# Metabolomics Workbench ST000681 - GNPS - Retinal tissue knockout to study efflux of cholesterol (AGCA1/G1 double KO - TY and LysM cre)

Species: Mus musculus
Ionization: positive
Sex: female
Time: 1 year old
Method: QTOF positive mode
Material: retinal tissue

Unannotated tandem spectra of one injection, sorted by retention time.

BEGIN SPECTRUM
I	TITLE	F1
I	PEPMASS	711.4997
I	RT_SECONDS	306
59.062[3.7];184.075[3.2];239.241[2.8];385.299[6.2];
409.281[2.1];426.316[2.7];501.358[3.8];519.358[2.3];
519.381[4.4];592.452[100.0];653.461[20.1];670.478[10.9]
END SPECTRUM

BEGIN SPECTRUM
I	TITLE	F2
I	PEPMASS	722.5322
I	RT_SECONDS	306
102.129[3.1];184.073[28.7];385.298[4.3];501.354[3.5];
519.374[5.4];592.454[100.0];653.460[18.1];670.488[12.3];
711.514[97.9];722.531[84.9]
END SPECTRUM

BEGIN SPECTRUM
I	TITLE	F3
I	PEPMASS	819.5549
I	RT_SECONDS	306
163.112[10.6];219.173[21.1];576.273[25.3];592.457[15.3];
632.331[46.4];688.396[89.2];690.402[8.9];711.516[19.3];
722.436[6.0];722.527[38.7];744.463[21.1];800.522[6.5];
817.551[100.0];819.548[30.3]
END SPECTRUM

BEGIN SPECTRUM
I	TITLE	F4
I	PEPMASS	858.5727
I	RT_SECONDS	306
59.063[6.0];339.291[9.8];385.276[7.3];576.269[3.9];
632.335[6.4];673.519[37.3];688.394[16.0];690.400[4.1];
722.533[5.0];817.551[19.2];819.562[6.8];838.479[3.9];
838.549[10.1];858.566[100.0]
END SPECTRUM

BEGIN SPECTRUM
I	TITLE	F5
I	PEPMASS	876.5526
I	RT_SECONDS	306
184.074[12.4];673.522[5.7];688.397[1.0];817.546[1.5];
819.559[0.5];838.553[0.7];858.568[11.3];873.759[0.8];
876.554[100.0]
END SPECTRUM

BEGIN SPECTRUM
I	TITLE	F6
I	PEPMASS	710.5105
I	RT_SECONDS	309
184.075[42.7];185.077[6.0];678.508[52.4];702.496[3.7];
702.564[100.0];710.511[23.8]
END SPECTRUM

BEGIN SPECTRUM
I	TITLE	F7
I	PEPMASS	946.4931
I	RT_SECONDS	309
531.216[9.5];623.504[100.0];852.557[61.2];859.456[3.8];
883.529[13.4];900.558[16.9];946.494[27.3]
END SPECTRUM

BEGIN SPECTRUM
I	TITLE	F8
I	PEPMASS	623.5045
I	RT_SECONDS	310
156.136[3.4];174.149[13.3];325.311[14.7];350.344[5.7];
458.420[100.0];623.497[25.3]
END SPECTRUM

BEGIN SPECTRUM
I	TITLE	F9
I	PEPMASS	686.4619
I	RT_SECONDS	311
149.023[16.2];167.034[4.7];174.149[7.4];205.087[4.4];
279.158[16.2];325.312[10.2];350.344[5.8];391.283[36.8];
441.394[2.9];458.421[100.0];623.320[6.1];623.382[3.4];
623.503[45.3];686.456[2.9]
END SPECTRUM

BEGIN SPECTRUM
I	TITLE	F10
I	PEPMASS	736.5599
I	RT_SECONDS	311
184.073[33.1];678.506[10.2];701.560[100.0];728.530[18.0]
END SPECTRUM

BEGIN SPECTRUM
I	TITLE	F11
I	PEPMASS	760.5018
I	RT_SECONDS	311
184.073[30.3];619.483[4.2];678.510[22.9];683.557[3.2];
701.560[100.0];702.563[17.2];728.522[16.4];736.537[21.5];
760.498[16.9]
END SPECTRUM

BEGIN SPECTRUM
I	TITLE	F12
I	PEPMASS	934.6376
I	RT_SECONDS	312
184.073[11.0];619.475[3.7];678.514[4.6];701.557[35.8];
702.568[12.0];728.527[5.4];736.531[5.8];749.428[4.8];
760.494[7.7];760.583[11.5];805.499[3.8];822.509[100.0];
876.551[8.4];934.636[42.1]
END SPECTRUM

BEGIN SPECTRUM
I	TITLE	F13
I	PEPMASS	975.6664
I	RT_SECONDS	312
527.301[6.7];637.306[4.9];693.365[5.0];701.561[26.8];
702.564[8.7];731.420[5.1];736.531[5.0];749.421[12.0];
760.489[5.1];760.586[14.3];822.511[100.0];876.555[15.4];
934.636[54.0];975.670[76.4]
END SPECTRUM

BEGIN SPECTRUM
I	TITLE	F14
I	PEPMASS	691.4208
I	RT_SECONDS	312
59.063[3.6];71.061[3.6];301.138[35.9];413.270[100.0];
691.431[23.6]
END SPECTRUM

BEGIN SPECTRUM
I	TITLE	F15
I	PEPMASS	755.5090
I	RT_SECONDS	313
540.475[17.6];664.466[27.1];723.542[100.0]
END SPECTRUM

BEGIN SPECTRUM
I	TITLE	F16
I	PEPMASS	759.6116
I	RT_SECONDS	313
184.073[22.8];540.475[12.1];664.468[20.0];701.559[55.6];
723.538[100.0];755.524[32.5];759.601[13.2]
END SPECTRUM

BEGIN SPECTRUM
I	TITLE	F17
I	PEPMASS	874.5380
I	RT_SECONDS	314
540.473[2.0];623.503[100.0];649.525[5.0];664.471[4.3];
691.467[6.9];701.558[19.6];723.542[16.8];755.516[5.8];
759.540[2.0];759.603[3.3];790.530[4.7];808.512[83.9];
815.463[7.1];874.541[81.8]
END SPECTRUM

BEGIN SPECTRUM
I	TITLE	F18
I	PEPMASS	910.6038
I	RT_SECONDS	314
385.274[3.8];723.535[87.1];724.539[14.7];725.541[100.0];
852.555[16.5];908.544[42.2]
END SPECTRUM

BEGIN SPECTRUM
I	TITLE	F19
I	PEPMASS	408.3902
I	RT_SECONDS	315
57.073[4.0];71.088[5.7];113.136[2.8];149.024[100.0];
167.035[17.6];195.123[4.1];279.164[5.7];367.275[10.2];
384.235[3.0];384.293[2.9];384.334[16.2];391.286[17.7];
391.333[5.0];408.393[4.1]
END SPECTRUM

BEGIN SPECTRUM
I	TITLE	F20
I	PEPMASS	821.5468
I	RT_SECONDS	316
163.111[2.5];179.107[3.0];217.160[18.5];219.175[100.0];
260.165[13.8];346.177[31.8];564.343[80.6];632.336[28.8];
688.398[15.0];744.451[2.6];782.510[22.5];786.508[3.1];
817.545[65.1];821.552[24.8]
END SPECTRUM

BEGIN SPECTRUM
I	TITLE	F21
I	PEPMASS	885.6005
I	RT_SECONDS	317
599.504[4.2];699.536[9.2];700.539[100.0];858.570[4.0];
859.581[18.4]
END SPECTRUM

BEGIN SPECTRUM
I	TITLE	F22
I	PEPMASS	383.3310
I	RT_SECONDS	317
59.063[3.2];121.100[2.7];141.074[3.8];157.098[2.0];
159.114[2.5];179.107[17.1];235.170[100.0];277.190[2.0];
277.218[36.3];301.143[35.4];366.375[6.5];366.389[4.6];
383.327[90.4]
END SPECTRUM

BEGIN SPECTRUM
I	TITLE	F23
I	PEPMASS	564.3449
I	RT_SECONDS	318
149.023[100.0];167.035[12.0];219.171[13.5];235.171[20.7];
260.166[5.4];277.213[10.7];289.175[8.0];301.138[23.0];
307.189[20.9];346.173[14.5];383.331[66.4];413.336[6.1];
447.347[97.0];564.343[20.8]
END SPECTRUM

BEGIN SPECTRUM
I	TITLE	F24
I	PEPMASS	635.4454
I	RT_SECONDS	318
59.063[23.5];149.023[52.0];219.173[27.5];235.171[25.6];
277.219[16.4];301.143[20.5];307.190[21.5];346.178[24.4];
383.331[64.3];447.347[100.0];547.409[15.1];564.334[19.7];
564.431[13.9];635.446[65.3]
END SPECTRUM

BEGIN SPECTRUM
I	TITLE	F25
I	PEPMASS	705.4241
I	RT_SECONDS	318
184.074[100.0];185.075[7.3];219.175[4.3];383.327[3.6];
447.346[7.3];564.346[4.6];635.445[9.9]
END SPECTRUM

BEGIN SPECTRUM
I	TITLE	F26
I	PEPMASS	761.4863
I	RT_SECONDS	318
184.074[37.1];185.076[4.9];219.174[20.2];447.350[2.9];
575.496[2.2];576.508[19.2];632.329[8.3];635.436[3.1];
635.463[3.1];688.395[5.5];704.520[100.0];705.396[2.4];
705.526[86.2];744.464[2.0]
END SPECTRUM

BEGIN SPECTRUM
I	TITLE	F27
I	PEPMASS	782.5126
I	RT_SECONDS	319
184.074[27.1];778.539[100.0];782.507[10.0]
END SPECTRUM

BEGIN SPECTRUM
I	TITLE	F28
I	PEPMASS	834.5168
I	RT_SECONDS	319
184.074[11.8];649.519[53.1];693.486[23.5];778.539[18.6];
782.513[3.3];828.554[100.0];834.519[88.4]
END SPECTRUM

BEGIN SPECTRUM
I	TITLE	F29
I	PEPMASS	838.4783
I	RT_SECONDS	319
184.074[2.6];649.520[100.0];693.489[42.1];778.538[9.9];
780.544[8.3];828.556[65.3];834.522[99.7];838.481[46.5]
END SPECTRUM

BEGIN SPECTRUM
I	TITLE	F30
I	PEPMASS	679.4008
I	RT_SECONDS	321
59.063[8.4];119.085[6.5];385.297[3.2];519.365[4.0];
533.351[2.2];621.348[7.5];653.442[100.0];670.469[35.3]
END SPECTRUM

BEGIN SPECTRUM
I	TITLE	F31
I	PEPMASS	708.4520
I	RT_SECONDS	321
88.113[9.7];184.073[48.7];621.345[4.2];653.436[33.8];
670.470[12.3];679.376[53.3];701.559[100.0]
END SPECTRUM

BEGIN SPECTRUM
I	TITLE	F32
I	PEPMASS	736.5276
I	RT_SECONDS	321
184.074[14.9];595.473[17.0];701.559[4.2];708.442[3.0];
711.494[100.0];717.576[18.1];736.518[68.7]
END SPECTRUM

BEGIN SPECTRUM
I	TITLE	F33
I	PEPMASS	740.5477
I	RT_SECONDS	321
88.113[12.6];184.073[9.5];595.467[30.8];701.557[3.2];
711.493[85.8];717.586[13.2];718.499[2.2];736.521[100.0];
740.542[84.2]
END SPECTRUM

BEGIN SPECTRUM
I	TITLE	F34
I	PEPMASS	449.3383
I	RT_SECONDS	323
59.063[42.5];149.023[2.3];149.096[2.5];163.112[3.8];
165.091[19.0];177.091[3.3];191.104[2.4];205.121[3.1];
219.139[2.2];301.142[7.2];366.267[2.0];429.372[100.0];
449.343[21.7]
END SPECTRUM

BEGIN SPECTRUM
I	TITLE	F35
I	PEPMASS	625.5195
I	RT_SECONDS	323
59.064[2.0];149.025[3.1];150.024[2.0];165.092[6.5];
219.139[2.1];301.144[5.8];339.290[9.2];429.243[2.8];
429.372[96.1];449.345[36.5];625.519[100.0]
END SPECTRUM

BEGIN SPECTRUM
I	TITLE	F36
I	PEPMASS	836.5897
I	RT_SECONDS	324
184.073[13.6];617.466[4.4];650.514[2.5];651.530[19.2];
689.553[29.3];728.524[100.0];741.453[7.0];778.535[37.8];
800.521[37.5]
END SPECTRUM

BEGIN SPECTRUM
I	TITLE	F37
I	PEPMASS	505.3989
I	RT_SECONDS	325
59.063[85.7];149.024[36.9];167.035[4.3];279.155[6.6];
391.282[28.4];469.329[100.0];469.408[2.4];505.403[49.2]
END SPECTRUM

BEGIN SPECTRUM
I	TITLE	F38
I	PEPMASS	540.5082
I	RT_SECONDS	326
59.063[18.5];149.023[16.4];165.090[2.5];191.106[5.0];
253.108[2.3];279.156[5.6];391.288[25.0];469.336[100.0];
470.369[2.6];505.334[4.6];505.402[60.2];505.446[12.8];
523.411[4.6];540.513[23.7]
END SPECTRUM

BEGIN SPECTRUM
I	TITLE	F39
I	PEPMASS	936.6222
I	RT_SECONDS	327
184.074[10.7];717.490[3.8];841.483[3.2];878.570[100.0];
900.555[11.8];932.546[5.3];936.625[35.5]
END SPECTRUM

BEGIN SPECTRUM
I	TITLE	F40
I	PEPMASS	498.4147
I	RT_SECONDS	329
149.021[13.4];165.090[28.3];211.095[10.5];252.272[9.6];
264.268[57.6];282.274[4.6];289.185[11.8];307.193[4.1];
429.376[20.9];447.348[100.0];463.376[15.6];464.447[41.4];
482.403[4.6];482.463[5.6]
END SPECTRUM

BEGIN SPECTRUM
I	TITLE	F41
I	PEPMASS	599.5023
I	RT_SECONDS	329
165.090[36.7];211.099[14.5];264.269[54.1];282.286[7.6];
307.188[7.8];313.273[11.8];447.346[100.0];463.375[26.1];
464.447[46.1];464.477[6.2];482.343[10.6];498.343[9.6];
498.419[9.3];599.497[46.6]
END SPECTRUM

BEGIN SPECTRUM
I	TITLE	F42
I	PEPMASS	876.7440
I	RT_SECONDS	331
184.074[31.0];599.495[13.3];615.527[5.0];692.524[100.0];
693.477[2.9];785.456[2.5];859.544[2.0]
END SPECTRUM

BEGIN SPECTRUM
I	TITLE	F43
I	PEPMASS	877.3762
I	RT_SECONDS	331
184.073[39.7];313.270[2.4];599.503[26.4];600.495[4.7];
613.516[4.3];614.527[2.6];615.524[3.3];649.515[2.5];
692.523[100.0];692.575[4.0];693.471[3.3];859.546[3.6];
860.534[2.7];875.586[4.3]
END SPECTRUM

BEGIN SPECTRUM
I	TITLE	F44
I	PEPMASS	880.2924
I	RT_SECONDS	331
125.000[4.3];184.073[100.0];185.076[40.2];186.078[16.3];
695.505[20.2];877.768[14.8];878.571[5.5]
END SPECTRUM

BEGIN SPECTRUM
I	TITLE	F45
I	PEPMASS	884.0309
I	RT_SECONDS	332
184.073[19.8];185.076[6.3];186.078[2.2];695.507[2.4];
699.534[28.9];880.576[100.0]
END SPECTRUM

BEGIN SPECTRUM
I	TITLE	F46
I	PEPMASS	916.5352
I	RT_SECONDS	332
621.305[1.2];695.506[1.4];699.535[55.1];733.460[2.9];
857.447[18.8];880.573[51.3];883.585[2.0];884.547[47.6];
916.528[100.0]
END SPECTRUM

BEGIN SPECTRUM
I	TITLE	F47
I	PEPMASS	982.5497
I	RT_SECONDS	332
699.531[16.3];717.477[2.1];733.459[3.8];841.482[2.8];
857.454[19.8];880.576[16.8];884.551[17.1];900.550[16.7];
916.527[100.0];982.544[27.6]
END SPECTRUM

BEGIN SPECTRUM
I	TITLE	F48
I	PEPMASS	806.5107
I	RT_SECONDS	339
184.074[38.4];185.077[2.9];220.178[2.2];717.595[2.1];
780.557[100.0]
END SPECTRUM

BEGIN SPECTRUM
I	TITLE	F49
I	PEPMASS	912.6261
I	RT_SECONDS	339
184.074[7.1];627.536[4.6];695.505[4.9];726.552[3.8];
727.561[30.4];806.564[2.7];854.570[100.0];864.559[5.8];
871.614[8.7];904.581[11.1]
END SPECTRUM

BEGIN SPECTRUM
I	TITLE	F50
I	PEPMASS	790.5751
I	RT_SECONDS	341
184.074[11.1];219.175[78.3];577.518[8.3];599.503[10.4];
601.516[32.7];621.488[100.0];649.507[3.1];703.563[4.3];
704.583[6.0];718.578[4.0];756.552[52.5];762.506[80.9];
773.548[3.3];784.555[61.7]
END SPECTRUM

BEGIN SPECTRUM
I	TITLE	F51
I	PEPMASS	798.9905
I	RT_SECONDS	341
184.072[10.0];219.174[35.2];599.493[5.2];601.519[66.5];
621.487[100.0];649.516[7.2];703.576[6.2];718.581[5.0];
756.557[35.3];762.512[69.5];784.517[13.1];784.567[33.2];
790.540[15.5];790.581[8.1]
END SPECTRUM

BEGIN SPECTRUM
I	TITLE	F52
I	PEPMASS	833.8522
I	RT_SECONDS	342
184.074[40.2];830.571[100.0]
END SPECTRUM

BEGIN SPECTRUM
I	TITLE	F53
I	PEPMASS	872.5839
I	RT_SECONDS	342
184.075[4.2];695.502[2.1];717.485[30.5];815.458[13.3];
830.570[22.0];833.581[7.0];858.506[100.0];858.590[17.2];
872.581[14.4]
END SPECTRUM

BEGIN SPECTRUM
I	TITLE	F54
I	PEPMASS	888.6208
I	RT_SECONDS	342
184.074[25.5];695.506[2.8];703.559[2.3];830.569[25.0];
880.586[100.0];888.614[10.5]
END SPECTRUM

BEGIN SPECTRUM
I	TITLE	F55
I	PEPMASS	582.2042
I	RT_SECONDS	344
149.024[27.6];167.038[3.2];237.080[36.6];255.235[18.5];
283.264[18.7];289.180[7.0];294.289[4.2];303.197[3.9];
307.192[7.1];311.098[3.5];321.210[4.3];461.363[100.0];
533.168[7.4];582.202[13.9]
END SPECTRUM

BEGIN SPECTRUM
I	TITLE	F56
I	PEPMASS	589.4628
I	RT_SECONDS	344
59.064[24.4];237.081[32.6];255.234[14.0];283.262[19.7];
293.286[3.8];303.203[3.6];307.196[4.6];461.365[47.9];
533.154[4.9];582.196[6.1];582.218[5.7];582.448[3.5];
582.543[94.8];589.463[100.0]
END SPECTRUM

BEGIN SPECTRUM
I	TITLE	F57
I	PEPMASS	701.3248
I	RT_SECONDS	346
59.065[6.0];119.084[2.1];124.998[19.7];184.074[100.0];
184.087[36.4];298.926[10.1];415.348[13.9];549.394[18.3];
684.458[30.6]
END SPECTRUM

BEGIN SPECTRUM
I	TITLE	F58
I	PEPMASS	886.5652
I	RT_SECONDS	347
542.490[24.7];666.480[38.8];701.549[78.3];725.559[100.0];
886.557[82.5]
END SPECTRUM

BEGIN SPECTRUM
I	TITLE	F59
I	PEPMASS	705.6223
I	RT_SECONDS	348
125.001[2.7];184.074[100.0];185.077[46.0];186.078[22.0];
687.572[7.5];703.335[4.8]
END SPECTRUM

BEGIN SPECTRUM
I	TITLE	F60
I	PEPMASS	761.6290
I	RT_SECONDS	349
184.074[29.3];311.260[5.2];597.489[61.4];703.577[70.2];
706.539[2.2];720.536[4.4];738.534[100.0]
END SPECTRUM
